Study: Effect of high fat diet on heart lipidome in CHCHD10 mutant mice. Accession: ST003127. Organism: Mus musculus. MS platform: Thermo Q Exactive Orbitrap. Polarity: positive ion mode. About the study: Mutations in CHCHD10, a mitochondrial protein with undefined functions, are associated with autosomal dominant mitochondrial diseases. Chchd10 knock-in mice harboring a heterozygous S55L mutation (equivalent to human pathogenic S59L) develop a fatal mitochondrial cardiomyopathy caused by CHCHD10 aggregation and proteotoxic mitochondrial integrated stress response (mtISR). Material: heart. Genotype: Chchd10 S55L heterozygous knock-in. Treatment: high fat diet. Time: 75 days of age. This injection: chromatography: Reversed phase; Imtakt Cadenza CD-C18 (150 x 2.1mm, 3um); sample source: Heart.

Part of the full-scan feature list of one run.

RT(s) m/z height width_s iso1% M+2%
918 738.5057 3.6e6 13 49 17
918 826.5960 9.1e5 26 54 -
918 862.5075 5.9e5 17 - -
918 638.4981 4.9e5 20 - -
918 447.3460 4.6e5 15 41 -
918 842.6230 2.8e5 21 - -
919 889.5262 4.3e6 17 52 18
919 905.5027 9.3e5 17 - -
919 810.6001 5.5e5 9 61 -
919 991.6367 5.4e5 17 - -
920 822.5272 3.2e6 16 - -
920 1196.3343 1.3e6 12 - -
920 790.5703 1.2e6 22 48 -
920 874.5382 1.2e6 16 - -
920 873.5393 1.1e6 28 - -
920 868.5308 1.1e6 16 - -
920 924.5056 6.4e5 14 - -
920 884.4943 6.2e5 6 - -
920 941.5367 5.5e5 16 - -
920 824.5277 3.9e5 15 - -
921 782.4707 3.0e6 15 47 -
921 1195.3296 1.2e6 10 141 -
921 802.0438 8.5e5 10 - -
921 738.5401 6.3e5 12 66 -
921 862.5519 6.0e5 19 - -
921 938.6781 5.7e5 13 - -
922 902.5236 5.4e5 17 - -
923 814.5728 5.2e6 13 55 -
923 872.5347 2.4e6 15 - -
923 793.5580 1.3e6 12 77 -
923 866.5214 1.0e6 16 54 -
923 786.5282 8.5e5 13 74 -
923 841.6238 8.2e5 13 - -
923 846.5974 7.2e5 13 - -
923 991.4860 5.7e5 12 - -
923 1196.8375 5.6e5 7 - -
923 410.7606 4.8e5 15 - -
925 852.5568 5.9e6 14 49 -
925 805.0500 3.2e6 13 22 -
925 937.6764 1.3e6 13 - -
925 823.5313 1.3e6 15 - -
925 569.5406 1.1e6 13 - -
925 328.3024 8.1e5 13 19 -
925 869.5305 7.7e5 12 - -
925 1184.3388 7.3e5 10 93 -
925 861.5450 6.2e5 13 - -
925 792.5487 6.1e5 13 - -
925 875.5427 5.3e5 15 - -
925 781.9905 3.9e5 10 - -
927 801.5395 6.0e5 10 - -
927 851.5508 4.8e5 16 - -
928 762.5067 2.0e6 13 58 12
928 704.5223 5.5e5 17 - -
928 863.5101 4.6e5 37 51 -
928 718.5368 3.6e5 23 - -
928 760.5621 3.2e5 7 - -
929 840.6226 1.0e6 22 - -
929 906.5073 4.8e5 22 - -
929 767.5520 3.4e5 12 - -
929 875.6358 3.0e5 7 - -
930 882.5982 4.6e6 13 60 21
930 715.5746 1.1e6 14 44 13
930 883.5295 4.9e5 13 - -
930 838.5327 4.2e5 10 59 -
930 811.5036 3.8e5 15 - -
932 747.5160 4.9e6 12 52 14
932 701.5568 3.0e5 8 - -
933 688.4891 3.9e5 13 63 -
933 705.5225 2.8e5 14 - -
934 720.4957 1.7e6 12 38 -
934 791.4784 1.5e6 12 49 13
934 785.4685 1.3e6 12 42 17
934 904.5873 1.3e6 12 56 18
934 887.5603 4.4e5 15 - -
935 553.3887 2.3e6 18 36 8
935 741.5528 1.5e6 18 40 8
935 632.5275 1.1e6 18 40 11
935 1167.7020 9.8e5 13 70 42
935 627.5339 8.0e5 14 56 12
935 1046.6585 7.0e5 8 43 15
935 569.3629 6.9e5 19 33 -
935 742.4754 3.1e5 13 64 -
935 1024.6740 3.0e5 9 63 -
935 876.4548 2.9e5 9 - -
936 1197.7450 1.4e6 12 33 9
936 618.5111 7.2e5 19 42 -
936 313.2730 4.2e5 13 23 -
936 589.4604 3.7e5 16 43 -
936 338.3409 3.0e5 25 - -
937 576.4665 1.7e6 18 33 5
937 890.5736 1.3e6 14 60 -
937 909.5456 6.5e5 13 59 -
937 569.3840 4.8e5 18 45 -
937 971.5773 2.9e5 14 - -
937 1189.6857 2.8e5 12 93 -
939 601.5183 2.3e6 21 41 10
939 613.5183 1.2e6 13 42 14
939 816.5473 7.1e5 15 - -
939 750.5041 4.1e5 12 51 -
939 604.4968 3.0e5 15 - -
940 564.4283 1.1e6 18 38 -
940 895.5294 9.2e5 11 54 14
940 710.5922 5.4e5 15 52 -
940 773.5325 4.9e5 15 63 -
940 585.3582 3.2e5 15 39 -
941 788.5570 3.2e6 14 55 57
941 836.5151 3.9e5 9 - -
942 794.5668 5.4e6 18 48 14
942 816.5876 4.0e6 13 52 15
942 814.5360 2.3e6 13 50 -
942 795.5130 1.4e6 18 40 -
942 728.6030 1.0e6 15 52 13
942 1163.7398 5.9e5 12 66 27
942 592.4604 5.7e5 15 39 -
942 810.5331 5.4e5 19 44 23
942 548.5395 4.9e5 14 41 -
942 777.6109 3.5e5 11 40 -
942 822.5978 3.3e5 16 50 -
943 730.5366 2.1e6 20 48 14
943 890.6525 4.6e5 14 66 -
943 736.4870 4.3e5 13 47 -
944 714.5060 2.1e6 14 47 11
946 777.5357 5.8e6 13 - -
946 802.4766 2.0e6 9 55 15
946 740.5577 1.6e6 12 - -
946 808.4849 9.1e5 12 54 -
946 429.3719 8.0e5 23 - -
946 623.5025 5.3e5 11 40 -
947 754.5494 1.9e6 13 - -
947 799.5160 1.1e6 13 43 14
947 746.5115 1.1e6 13 - -
947 880.5808 9.2e5 12 51 -
947 793.5083 8.5e5 13 - -
947 813.4987 3.5e5 8 - -
949 778.5377 4.2e6 15 36 -
949 776.5221 1.4e6 14 - -
949 759.5638 8.8e5 12 - -
949 750.5627 5.8e5 11 - -
950 339.2887 5.0e6 10 22 3
950 797.5284 3.8e6 9 39 -
950 826.5947 1.1e6 12 56 15
950 794.5097 7.3e5 13 - -
950 819.5108 5.9e5 8 - -
951 792.5740 3.4e6 13 51 -
951 870.5375 3.1e6 8 46 25
951 775.5462 2.3e6 12 - -
951 776.5553 2.2e6 10 - -
951 836.5961 9.5e5 9 - -
951 812.5150 9.2e5 8 - -
951 939.5421 8.7e5 7 68 -
951 892.5713 3.6e5 9 - -
953 790.5369 5.7e6 10 52 -
953 734.5754 7.6e5 10 - -
953 611.5390 2.8e5 7 - -
953 821.5865 2.8e5 11 - -
954 766.5715 1.5e6 9 56 -
954 745.5850 4.7e5 7 - -
955 913.5248 2.7e6 6 60 -
955 836.5405 7.7e5 9 75 -
955 961.6740 6.7e5 7 - -
956 462.1457 2.5e6 14 - -
956 896.5330 2.1e6 6 43 -
956 738.5029 1.6e6 9 58 -
956 890.5236 8.6e5 5 - -
956 464.1437 5.7e5 7 - -
957 829.0541 3.2e6 15 23 -
958 825.5382 1.5e6 14 83 -
960 817.5618 2.6e6 13 80 -
960 601.5191 1.7e6 16 - -
960 429.0882 5.3e5 14 - -
961 445.1196 2.4e6 13 41 15
961 602.5201 1.2e6 7 - -
961 463.1463 1.1e6 13 - -
962 790.5725 3.2e6 18 - -
963 704.5781 1.7e6 12 - -
963 805.9618 1.1e6 8 - -
964 742.5609 5.9e6 12 49 -
964 806.6916 3.8e6 14 - -
964 569.5411 2.6e6 13 - -
965 422.7617 5.2e5 8 - -
966 791.5758 2.8e6 15 - -
966 627.5346 1.3e6 14 - -
968 788.5223 1.6e6 10 - -
970 911.5609 6.1e6 12 50 -
970 764.5572 3.3e6 13 - -
971 480.5492 9.9e5 14 16 -
971 850.6061 6.6e5 9 - -
972 933.5448 4.4e6 10 53 15
972 599.5021 9.2e5 9 35 -
972 908.6143 4.4e5 6 - -
973 802.5940 1.6e6 9 57 -
973 961.6741 7.0e5 13 - -
973 784.4859 6.6e5 9 - -
973 949.5116 6.1e5 8 - -
973 847.5332 4.7e5 9 - -
975 762.5024 4.8e6 12 45 -
975 870.5372 3.4e6 12 46 20
975 841.5570 1.2e6 15 - -
975 864.6189 1.0e6 17 40 -
975 778.4780 9.6e5 8 - -
